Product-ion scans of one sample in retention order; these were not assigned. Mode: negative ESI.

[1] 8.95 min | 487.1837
73.0397  67, 85.0401  5, 173.0580  10, 215.7631  34, 215.7896  10, 259.1068  100, 467.0004  7, 487.1835  64.

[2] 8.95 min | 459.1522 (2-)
60.9261  4, 68.6114  3, 130.9142  2, 245.0908  100, 398.9995  2, 418.9825  3, 459.1513  28.

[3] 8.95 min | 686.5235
59.0129  100, 60.9229  49, 71.0127  29, 89.0234  62, 101.0233  49, 113.0235  27, 119.0346  37, 220.0397  23, 309.3068  18, 309.9989  18, 413.8712  20.

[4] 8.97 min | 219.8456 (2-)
129.8663  1, 143.8980  1, 158.8855  1, 159.8933  1, 160.8417  7, 184.8762  1, 201.8348  2, 201.8804  1, 202.8873  2, 219.8455  100.

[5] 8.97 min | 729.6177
57.2742  34, 60.7421  36, 60.9231  100, 82.2535  35, 166.6136  36, 167.9119  37, 701.1505  61.

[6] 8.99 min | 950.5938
78.9580  57, 196.0364  37, 254.0943  31, 283.2437  64, 327.2361  100, 355.2667  42, 424.6971  37.

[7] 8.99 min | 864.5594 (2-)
435.0202  77, 436.0249  100, 581.0521  82, 650.0456  60, 651.0541  98, 702.4652  95, 1379.0072  55.

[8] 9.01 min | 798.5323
60.9276  85, 255.2335  77, 255.7259  26, 275.2036  100, 301.7067  49, 422.9988  27, 701.3452  47.

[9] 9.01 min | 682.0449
60.9300  10, 61.9029  3, 81.0232  4, 143.0106  19, 143.0387  4, 160.8415  6, 213.0148  38, 229.0098  7, 239.0115  6, 307.0053  4, 328.8813  4, 453.0334  100, 650.0487  8, 682.0447  50.

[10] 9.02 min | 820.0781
60.9234  25, 60.9265  21, 78.9585  15, 341.2988  15, 346.3874  14, 397.3256  16, 446.0951  17, 527.2969  18, 820.0724  100.

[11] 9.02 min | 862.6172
60.9226  58, 60.9255  54, 61.9259  31, 84.0393  34, 165.9046  34, 213.0142  100, 611.3223  37, 701.9302  86.

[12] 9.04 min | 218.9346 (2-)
50.7086  7, 60.9258  18, 62.2419  7, 128.8696  8, 129.8662  15, 132.9897  18, 142.8983  11, 143.8981  9, 154.9930  7, 157.8848  14, 158.8923  12, 159.8931  10, 160.8418  100, 170.9869  22, 171.0038  9, 172.8835  9, 174.9901  64, 175.0375  17, 178.9937  32, 179.0093  7, 184.8766  13, 186.8874  14, 190.9921  23, 198.9814  30, 198.9995  52, 201.8341  18, 202.8857  9, 225.4304  6.

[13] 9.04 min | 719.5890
60.9281  76, 78.9579  100, 85.0046  35, 168.0432  52, 180.0975  40, 243.9814  39, 307.8110  48, 592.7206  38, 672.1163  43, 701.7361  67.

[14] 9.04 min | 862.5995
60.9259  82, 60.9289  47, 186.8566  39, 213.0147  100, 402.0453  39, 670.4735  40, 701.6986  52, 740.6903  45.

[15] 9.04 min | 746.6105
60.9223  10, 60.9257  16, 61.9873  100, 224.9281  7, 359.0393  10, 512.2389  9, 618.7714  8, 701.6871  10.

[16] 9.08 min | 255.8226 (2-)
112.9848  2, 201.8345  2, 217.8507  2, 219.8455  100.

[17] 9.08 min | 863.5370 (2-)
132.6356  22, 213.0131  41, 243.4610  22, 301.6564  49, 387.0219  21, 435.0233  100, 452.5255  24, 569.7815  20, 580.0524  35, 650.0517  29, 702.0928  23, 719.1161  22, 834.8482  21.

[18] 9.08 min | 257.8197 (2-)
218.1033  2, 219.8455  49, 221.8425  100, 257.8193  3.

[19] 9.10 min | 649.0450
213.0155  2, 215.1604  3, 215.1856  17, 347.0137  2, 367.0167  2, 387.0249  2, 434.0298  2, 435.0224  20, 517.0712  2, 580.0452  3, 594.2895  2, 649.0467  100.

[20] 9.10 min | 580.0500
59.9380  1, 76.9616  1, 96.0875  1, 175.1245  1, 203.1101  1, 218.9289  4, 367.0362  9, 420.3213  1, 491.0460  2, 540.0434  1, 559.0362  1, 560.0425  2, 580.0503  100.

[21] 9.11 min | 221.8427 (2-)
60.9269  1, 121.0284  1, 154.9917  1, 161.8938  1, 162.8386  12, 176.8367  2, 177.0345  1, 184.8760  1, 186.8727  1, 201.8797  1, 203.8317  2, 203.8755  1, 204.8837  1, 221.8426  100.

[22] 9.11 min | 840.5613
60.9289  12, 60.9322  13, 78.9585  7, 215.0418  100, 283.2442  8, 287.7246  7, 305.2478  53, 306.7859  6, 327.2339  19, 419.9978  7, 427.9330  7, 518.6923  7, 638.2238  8.

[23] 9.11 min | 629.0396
60.9280  4, 215.0376  28, 461.1923  2, 572.9017  2, 629.0394  100.

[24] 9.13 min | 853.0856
61.9873  13, 213.0139  10, 215.7513  25, 215.7775  100, 255.2353  11, 275.0850  12, 379.6512  13, 515.1598  12, 620.6057  14, 685.2830  12, 853.0886  63.

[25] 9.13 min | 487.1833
60.9288  6, 73.0397  62, 84.0442  3, 85.0397  7, 113.8614  3, 173.0571  6, 259.1068  100, 259.8675  3, 316.3820  3, 487.1852  60.

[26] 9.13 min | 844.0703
60.9229  72, 100.9329  90, 115.9202  79, 158.9751  49, 160.8415  100, 238.1070  31, 251.3079  35, 279.2343  83, 327.2338  61, 400.8590  32, 458.6923  33, 701.7268  50, 798.7677  36, 824.7259  40, 844.0708  50.

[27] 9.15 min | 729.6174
60.9284  100, 165.1275  31, 268.8977  39, 355.6788  38, 474.3708  39, 642.3517  36, 702.9099  76.

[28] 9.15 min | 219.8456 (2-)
60.9273  1, 129.8665  2, 143.8984  1, 158.8864  1, 159.8933  1, 160.8416  9, 166.8661  1, 184.8760  1, 201.8348  3, 201.8797  1, 202.8869  2, 219.8455  100.

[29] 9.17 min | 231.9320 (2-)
59.6455  3, 60.9280  7, 63.2177  3, 74.0651  3, 82.4637  3, 84.9377  24, 85.9456  7, 87.3634  3, 91.0794  3, 99.9249  83, 100.9327  39, 113.9403  8, 115.9199  55, 116.9278  51, 127.8696  39, 128.8773  6, 128.9272  4, 129.9357  31, 141.9355  9, 142.9436  31, 143.9515  45, 144.9228  23, 147.9465  14, 157.9307  12, 158.9391  4, 159.0402  5, 159.8594  9, 160.0454  5, 175.9417  100, 181.8963  3, 186.9339  50, 187.9417  57, 204.8848  6, 218.9238  13.

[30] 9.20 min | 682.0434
60.9246  8, 88.8898  4, 143.0107  17, 171.0030  4, 213.0146  37, 229.0088  9, 238.9332  6, 239.0104  5, 266.8081  5, 329.1260  4, 332.6800  5, 453.0330  100, 650.0499  13, 682.0447  54.

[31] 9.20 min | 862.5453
60.9281  100, 213.0142  66, 301.7064  51, 411.0937  34, 441.1338  36, 701.6505  65.

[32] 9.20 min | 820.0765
59.0412  13, 60.9277  37, 66.0458  15, 86.9244  13, 205.0259  14, 624.7001  14, 701.5626  17, 701.6791  22, 820.0731  100.

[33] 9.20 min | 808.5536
60.9243  52, 78.9580  26, 80.1000  20, 279.2338  100, 321.2464  45, 327.2341  34, 701.6507  38.

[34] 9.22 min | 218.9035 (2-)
59.4315  8, 60.9277  28, 62.2720  8, 62.2756  9, 97.2610  8, 128.8702  9, 129.8661  11, 132.9898  19, 135.0246  11, 154.9917  22, 158.8921  26, 160.8416  66, 170.9874  40, 171.0031  8, 174.9895  100, 175.0369  19, 178.9931  43, 179.0095  10, 184.8759  14, 186.8892  13, 190.9924  31, 191.0117  10, 198.9824  49, 199.0000  78, 199.0183  15, 201.8349  21, 201.8798  9, 202.8869  12.

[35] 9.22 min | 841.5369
60.9230  16, 60.9263  17, 61.9874  100, 301.7041  21, 302.2228  8, 702.2920  14, 759.6221  10, 779.4585  9.

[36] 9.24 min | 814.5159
60.9277  46, 178.0861  21, 182.8775  20, 213.9839  26, 250.8855  22, 255.2336  95, 279.2333  43, 301.2181  100, 412.2230  21, 702.3646  23, 704.6968  23.

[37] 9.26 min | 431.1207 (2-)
57.0085  5, 60.9268  6, 60.9297  4, 80.5338  3, 110.9041  3, 124.3013  3, 143.0492  5, 145.5496  3, 155.4884  3, 171.0564  5, 173.0580  44, 187.0978  4, 199.0374  64, 231.0099  6, 231.0751  100, 301.6549  7, 350.9875  5, 370.9886  5, 378.1565  4, 390.9947  12, 411.0030  17, 431.1164  19.

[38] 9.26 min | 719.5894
60.9222  43, 60.9265  100, 78.9583  55, 152.9960  47, 184.9153  39, 259.0153  40, 322.7061  37.

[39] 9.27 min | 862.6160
60.9270  98, 60.9301  61, 213.0149  100, 337.8945  50, 368.2179  57, 695.9193  48, 701.6649  87, 766.1670  51.

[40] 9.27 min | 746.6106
60.9242  20, 61.9874  100, 63.0039  8, 105.8993  7, 195.9523  8, 225.1676  7, 557.2008  8, 701.5201  9.

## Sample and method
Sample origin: Danio rerio
Mass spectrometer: Thermo Q Exactive HF-X Orbitrap
Method: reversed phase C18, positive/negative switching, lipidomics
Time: 4 weeks
Material: muscle
Genotype: tango2 mutant
This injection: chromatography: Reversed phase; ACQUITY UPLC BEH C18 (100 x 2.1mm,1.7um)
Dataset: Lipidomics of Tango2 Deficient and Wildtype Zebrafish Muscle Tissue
